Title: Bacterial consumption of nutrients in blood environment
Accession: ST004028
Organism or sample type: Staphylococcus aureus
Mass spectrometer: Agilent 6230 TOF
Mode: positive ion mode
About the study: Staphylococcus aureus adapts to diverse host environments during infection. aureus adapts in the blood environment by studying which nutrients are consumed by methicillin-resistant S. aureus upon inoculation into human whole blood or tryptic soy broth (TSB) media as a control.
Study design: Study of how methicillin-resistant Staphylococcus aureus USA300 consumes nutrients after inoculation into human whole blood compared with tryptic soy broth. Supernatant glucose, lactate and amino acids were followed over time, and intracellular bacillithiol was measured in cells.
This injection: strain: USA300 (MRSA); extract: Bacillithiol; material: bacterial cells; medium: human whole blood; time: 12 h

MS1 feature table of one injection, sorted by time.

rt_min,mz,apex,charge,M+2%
5.36,229.143,4.8e4,-,-
5.36,272.027,3.5e4,-,-
5.36,204.039,3.0e4,-,-
5.36,183.100,1.6e4,-,-
5.37,129.104,2.9e4,-,-
5.37,55.029,2.6e4,-,-
5.37,135.091,1.8e4,-,-
5.37,540.320,1.5e4,-,-
5.37,135.118,1.3e4,-,-
5.37,736.543,9.4e3,-,-
5.39,110.060,1.9e4,-,-
5.39,532.394,9.9e3,-,-
5.39,148.099,9.5e3,-,-
5.41,134.118,4.8e4,-,-
5.41,134.020,2.0e4,-,-
5.41,378.197,1.9e4,-,-
5.41,80.048,1.2e4,-,-
5.41,473.960,1.2e4,-,-
5.41,337.985,1.1e4,-,-
5.41,526.433,8.4e3,-,-
5.42,128.108,4.5e4,-,-
5.42,269.998,2.4e4,-,-
5.42,405.974,1.1e4,-,-
5.42,541.947,9.1e3,-,-
5.44,87.092,2.9e4,-,-
5.44,263.154,2.3e4,-,-
5.44,290.038,2.1e4,-,-
5.44,206.132,1.3e4,-,-
5.44,725.558,1.1e4,-,-
5.44,207.146,1.1e4,-,-
5.44,353.126,1.0e4,-,-
5.44,409.191,8.0e3,-,-
5.46,176.043,4.9e4,-,-
5.46,312.020,2.7e4,-,-
5.46,380.008,1.6e4,-,-
5.46,217.065,1.4e4,-,-
5.46,881.365,9.4e3,-,-
5.47,222.050,3.5e4,-,-
5.47,244.032,1.9e4,-,-
5.47,284.014,8.9e3,-,-
5.49,294.097,3.1e4,-,-
5.49,267.982,3.0e4,-,-
5.49,515.981,1.2e4,-,-
5.49,447.995,1.2e4,-,-
5.49,583.968,8.3e3,-,-
5.51,269.110,8.1e3,-,-
5.54,258.036,1.8e4,-,-
5.54,148.036,1.1e4,-,-
5.56,108.080,2.2e4,-,-
5.57,241.021,2.1e4,-,-
5.59,702.865,4.6e4,-,-
5.59,284.997,1.4e4,-,-
5.61,335.970,2.5e4,-,-
5.62,217.009,3.2e4,-,-
5.62,352.985,1.3e4,-,-
5.62,194.105,1.2e4,-,-
5.69,103.131,1.9e4,-,-
5.69,74.063,1.5e4,-,-
5.72,255.982,2.1e4,-,-
5.72,614.343,2.0e4,1,-
5.72,391.957,1.3e4,-,-
5.72,731.891,1.2e4,-,-
5.72,566.329,8.7e3,1,-
5.74,76.039,2.6e4,-,-
5.74,459.945,1.5e4,-,-
5.74,323.970,1.1e4,-,-
5.74,595.918,1.1e4,-,-
5.74,799.877,1.1e4,-,-
5.74,935.849,1.0e4,-,-
5.74,1071.821,7.8e3,-,-
5.74,1003.834,7.7e3,-,-
5.76,120.003,1.7e4,-,-
5.76,527.932,1.3e4,-,-
5.76,663.905,1.0e4,-,-
5.79,174.035,1.2e4,-,-
5.79,385.296,1.1e4,-,-
5.79,867.864,9.9e3,-,-
5.81,125.060,8.3e3,-,-
5.82,399.311,2.9e4,-,-
5.82,164.089,2.3e4,-,-
5.84,559.521,1.8e4,-,-
5.84,538.399,9.1e3,-,-
5.84,186.116,8.2e3,-,-
5.86,634.879,4.7e4,-,-
5.86,838.839,3.9e4,-,-
5.86,906.825,3.0e4,-,-
5.86,974.812,2.8e4,1,-
5.86,1110.785,1.9e4,-,-
5.86,133.007,1.3e4,-,-
5.87,138.047,2.7e4,-,-
5.87,429.322,1.2e4,-,-
5.89,207.063,3.5e4,-,-
5.91,1042.798,2.3e4,-,-
5.91,355.285,1.7e4,-,-
5.91,227.958,1.1e4,-,-
5.91,540.893,8.5e3,-,-
5.91,406.333,7.8e3,-,-
5.92,543.329,1.1e4,-,-
5.92,608.880,9.6e3,-,-
5.94,770.852,4.0e4,1,-
5.94,197.120,1.7e4,-,-
5.94,1178.771,1.6e4,1,-
5.94,108.042,1.5e4,-,-
5.96,400.315,8.4e3,-,-
5.99,60.069,3.5e4,-,-
5.99,655.306,9.3e3,-,-
5.99,413.322,7.7e3,-,-
6.01,496.344,2.7e4,-,-
6.04,566.328,1.1e4,1,-
6.06,614.343,2.3e4,1,-
6.06,191.051,1.3e4,-,-
6.06,473.960,8.9e3,-,-
6.06,682.331,8.4e3,1,-
6.09,129.067,3.6e4,-,-
6.09,134.020,1.7e4,-,-
6.09,131.083,1.2e4,-,-
6.09,150.021,9.7e3,-,-
6.09,337.986,9.2e3,-,-
6.11,60.065,3.0e4,-,-
6.11,269.998,1.7e4,-,-
6.12,545.355,1.3e4,-,-
6.12,141.088,9.8e3,-,-
6.12,405.973,9.3e3,-,-
6.14,152.069,2.3e4,-,-
6.14,444.341,7.9e3,-,-
6.16,544.341,4.5e4,-,-
6.16,612.329,1.6e4,1,-
6.17,217.107,1.4e4,-,-
6.17,111.043,1.2e4,-,-
6.17,169.087,1.0e4,-,-
6.17,150.077,8.0e3,-,-
6.17,413.314,7.8e3,-,-
6.19,124.072,2.1e4,-,-
6.19,98.058,1.7e4,-,-
6.21,575.418,1.1e4,1,-
6.21,217.063,9.8e3,-,-
6.22,82.033,4.0e4,-,-
6.24,290.037,1.9e4,-,-
6.24,610.313,1.7e4,-,-
6.26,447.994,1.1e4,-,-
6.27,176.042,4.1e4,-,-
6.27,222.049,2.8e4,-,-
6.27,244.032,1.8e4,-,-
6.27,380.007,1.5e4,-,-
6.27,362.084,1.3e4,-,-
6.27,583.966,8.5e3,-,-
6.29,312.019,2.3e4,-,-
6.29,160.036,2.2e4,-,-
6.29,263.154,1.4e4,-,-
6.29,307.117,8.8e3,-,-
6.29,70.065,8.7e3,-,-
6.29,363.998,8.6e3,-,-
6.29,379.164,8.4e3,-,-
6.29,357.182,8.3e3,-,-
6.29,207.144,7.8e3,-,-
6.31,212.104,2.7e4,-,-
6.31,285.132,1.8e4,-,-
6.31,157.099,1.1e4,-,-
6.31,671.375,1.1e4,1,-
6.31,515.980,1.1e4,-,-
6.31,655.315,1.0e4,-,-
6.31,201.066,1.0e4,-,-
6.31,210.114,9.4e3,-,-
6.31,649.405,8.1e3,-,-
6.31,431.985,7.7e3,-,-
6.31,399.251,7.7e3,-,-
6.32,296.012,1.6e4,-,-
6.32,722.286,1.5e4,-,-
6.32,228.023,8.8e3,-,-
6.34,496.344,3.6e4,1,-
6.34,654.300,3.0e4,-,-
6.37,854.814,8.8e3,-,-
6.37,922.800,7.7e3,-,-
6.39,202.183,1.8e4,-,-
6.39,582.866,1.5e4,-,-
6.39,786.826,9.7e3,-,-
6.39,397.228,7.7e3,-,-
6.41,446.893,2.4e4,-,-
6.41,514.880,2.0e4,-,-
6.41,602.287,1.2e4,1,-
6.41,650.853,1.2e4,-,-
6.41,718.839,1.0e4,-,-
6.42,378.906,3.4e4,-,-
6.42,192.020,1.3e4,-,-
6.44,310.918,4.2e4,-,-
6.44,734.813,9.5e3,-,-
6.46,530.854,1.5e4,-,-
6.46,598.841,1.3e4,-,-
6.47,88.111,1.3e4,-,-
6.47,310.072,1.0e4,-,-
6.47,682.803,7.7e3,-,-
6.49,666.827,8.8e3,-,-
6.49,201.073,7.9e3,-,-
6.51,152.024,1.3e4,-,-
6.52,83.060,3.4e4,-,-
6.54,143.156,8.5e3,-,-
6.57,147.076,1.3e4,-,-
6.66,76.040,3.7e4,-,-
6.66,134.081,8.4e3,-,-
6.69,230.101,9.4e3,-,-
6.71,252.084,2.0e4,-,-
6.71,269.101,9.2e3,-,-
6.74,394.880,2.7e4,-,-
6.76,60.077,4.9e4,-,-
6.76,355.283,8.9e3,-,-
6.77,429.310,9.9e3,-,-
6.77,430.254,8.0e3,-,-
6.79,769.483,2.8e4,1,-
6.81,462.867,2.0e4,-,-
6.81,546.828,1.4e4,-,-
6.81,837.467,1.0e4,-,-
6.86,504.340,8.4e3,-,-
6.86,682.801,8.4e3,-,-
6.86,750.787,8.2e3,-,-
6.86,520.344,7.7e3,-,-
6.87,173.075,2.1e4,-,-
6.87,103.088,7.8e3,-,-
6.89,60.073,4.2e4,-,-
6.89,62.061,3.3e4,-,-
6.89,575.495,2.3e4,-,-
6.89,614.815,1.1e4,-,-
6.89,197.119,8.3e3,-,-
6.89,766.761,7.7e3,-,-
6.91,90.091,2.3e4,-,-
6.92,214.089,1.3e4,-,-
6.92,72.082,1.2e4,-,-
6.92,635.417,1.0e4,-,-
6.92,167.097,8.0e3,-,-
6.94,215.969,1.3e4,-,-
6.94,576.498,1.0e4,-,-
6.96,471.114,9.8e3,-,-
6.96,698.775,7.9e3,-,-
6.97,478.841,1.9e4,-,-
6.97,415.049,9.4e3,-,-
6.99,630.788,1.0e4,-,-
7.01,326.893,3.3e4,-,-
7.04,157.100,1.4e4,-,-
7.06,176.012,1.8e4,-,-
7.06,160.038,9.1e3,-,-
7.07,70.067,1.2e4,-,-
7.07,191.986,8.0e3,-,-
7.09,785.457,2.9e4,1,25
7.09,226.096,1.4e4,-,-
7.11,853.441,8.8e3,1,-
7.12,680.478,9.1e3,1,-
7.12,801.434,9.0e3,1,31
7.14,129.068,3.8e4,-,-
7.19,410.854,2.3e4,-,-
7.22,252.085,1.9e4,-,-
7.22,270.058,7.7e3,-,-
7.24,192.915,1.6e4,-,-
7.24,230.101,1.3e4,-,-
7.24,269.089,8.9e3,-,-
7.24,290.040,8.7e3,-,-
7.26,230.145,8.6e3,-,-
7.29,578.776,1.3e4,-,-
7.29,272.190,9.6e3,-,-
7.29,344.866,8.4e3,-,-
7.31,494.815,1.9e4,-,-
7.31,198.091,1.0e4,-,-
7.34,271.187,4.5e4,-,-
7.36,342.867,3.3e4,-,-
7.36,198.095,1.1e4,-,-
7.37,139.039,1.9e4,-,-
7.39,265.175,8.2e3,-,-
7.39,714.749,8.1e3,-,-
7.41,646.762,1.2e4,-,-
7.41,189.133,8.7e3,-,-
7.42,798.708,8.2e3,-,-
7.46,188.200,8.4e3,-,-
7.47,202.184,1.7e4,-,-
7.49,147.080,1.9e4,-,-
7.49,98.057,1.1e4,-,-
7.49,265.179,9.5e3,-,-
7.51,98.055,1.1e4,-,-
7.54,114.034,2.9e4,-,-
7.54,230.157,1.0e4,-,-
7.56,202.146,8.7e3,-,-
7.57,203.145,2.1e4,-,-
7.57,149.979,1.1e4,-,-
7.62,108.951,2.0e4,-,-
7.64,230.160,8.5e3,-,-
7.66,244.085,8.9e3,-,-
7.69,226.107,3.0e4,-,-
7.69,265.176,8.2e3,-,-
7.72,226.110,3.1e4,-,-
7.72,562.802,1.5e4,-,-
7.76,124.077,1.1e4,-,-
7.76,730.722,8.3e3,-,-
7.77,184.095,3.7e4,-,-
7.77,430.257,8.4e3,-,-
7.81,405.115,1.1e4,-,-
7.87,284.036,1.3e4,-,-
7.87,238.090,1.1e4,-,-
7.91,517.255,9.4e3,-,-
7.92,144.105,2.5e4,-,-
7.92,497.261,8.2e3,-,-
7.94,182.136,7.8e3,-,-
7.96,62.062,3.6e4,-,-
7.96,188.204,7.9e3,-,-
7.97,176.015,2.7e4,-,-
7.97,202.145,1.3e4,-,-
7.97,295.216,7.8e3,-,-
7.99,662.736,1.1e4,-,-
8.01,72.083,1.1e4,-,-
8.01,399.309,1.0e4,-,-
8.02,426.828,2.1e4,-,-
8.02,124.082,9.4e3,-,-
8.06,510.789,1.7e4,-,-
8.06,178.140,8.6e3,-,-
8.07,678.709,1.1e4,-,-
8.09,181.102,2.1e4,-,-
8.11,317.156,9.6e3,-,-
8.12,176.135,4.2e4,-,-
8.12,594.749,1.2e4,-,-
8.12,258.184,1.0e4,-,-
8.12,214.093,8.5e3,-,-
8.14,276.879,1.6e4,-,-
8.14,279.201,1.1e4,-,-
8.16,247.244,4.7e4,1,-
8.16,119.100,3.9e4,1,-
8.16,277.219,1.5e4,-,-
8.17,263.203,2.0e4,1,-
8.17,198.104,1.9e4,-,-
8.17,224.036,1.3e4,-,-
8.17,360.841,1.0e4,-,-
8.17,762.669,9.6e3,-,-
8.19,191.180,3.4e4,1,-
8.19,240.009,2.1e4,-,-
8.19,112.055,1.8e4,-,-
8.21,179.101,1.2e4,-,-
8.21,444.802,1.1e4,-,-
8.21,528.762,9.2e3,-,-
8.22,358.842,3.2e4,-,-
8.22,323.972,7.8e3,-,-
8.24,269.107,1.1e4,-,-
8.26,442.804,2.5e4,-,-
8.26,610.724,1.7e4,-,-
8.27,208.891,3.1e4,-,-
8.27,846.628,8.3e3,-,-
8.29,202.182,2.3e4,-,-
8.32,180.972,1.1e4,-,-
8.32,864.601,9.1e3,-,-
8.34,696.682,8.5e3,-,-
8.36,292.853,2.6e4,-,-
8.37,374.817,3.3e4,-,-
8.37,710.657,9.6e3,-,-
8.37,946.564,7.7e3,-,-
8.39,458.777,2.4e4,-,-
8.39,198.098,2.0e4,-,-
8.39,694.683,1.3e4,-,-
8.39,460.776,1.1e4,-,-
8.41,526.765,2.0e4,-,-
8.41,163.956,1.6e4,-,-
8.41,489.322,9.6e3,-,-
8.46,503.341,1.9e4,-,-
8.46,148.126,1.1e4,-,-
8.47,262.185,2.4e4,-,-
8.47,269.111,1.3e4,-,-
8.47,429.304,9.3e3,-,-
8.47,123.931,8.2e3,-,-
8.47,794.614,7.9e3,-,-
8.49,626.697,1.2e4,-,-
8.49,778.642,1.0e4,-,-
8.51,163.117,2.2e4,-,-
8.51,198.096,2.1e4,-,-
8.51,376.815,1.3e4,-,-
8.51,445.301,1.2e4,-,-
8.51,100.009,8.2e3,-,-
8.51,628.696,7.8e3,-,-
8.52,553.374,4.3e4,1,18
8.52,447.148,1.3e4,-,-
8.52,612.722,8.5e3,-,-
8.54,547.367,1.5e4,-,-
8.54,591.392,1.2e4,-,-
8.54,357.248,7.8e3,-,-
8.56,163.089,2.9e4,-,-
8.57,459.316,2.6e4,-,-
8.57,542.737,1.9e4,-,-
8.59,397.250,1.1e4,-,-
8.59,544.736,9.6e3,-,-
8.61,254.168,4.8e4,-,-
8.61,238.092,1.6e4,-,-
8.61,170.063,1.1e4,-,-
8.61,202.173,1.0e4,-,-
8.64,226.091,4.1e4,1,10
8.64,172.138,3.3e4,1,-
8.64,196.081,8.4e3,-,-
8.66,158.157,8.4e3,-,-
8.66,679.443,7.7e3,-,-
8.67,862.603,9.5e3,-,-
8.69,399.308,8.0e3,-,-
8.71,163.094,2.9e4,-,-
8.71,176.016,2.6e4,-,-
8.72,401.275,1.2e4,-,-
8.74,299.146,9.0e3,-,-
8.82,112.055,2.3e4,-,-
8.82,263.202,1.6e4,1,-
8.84,240.010,2.7e4,-,-
8.84,181.101,1.9e4,-,-
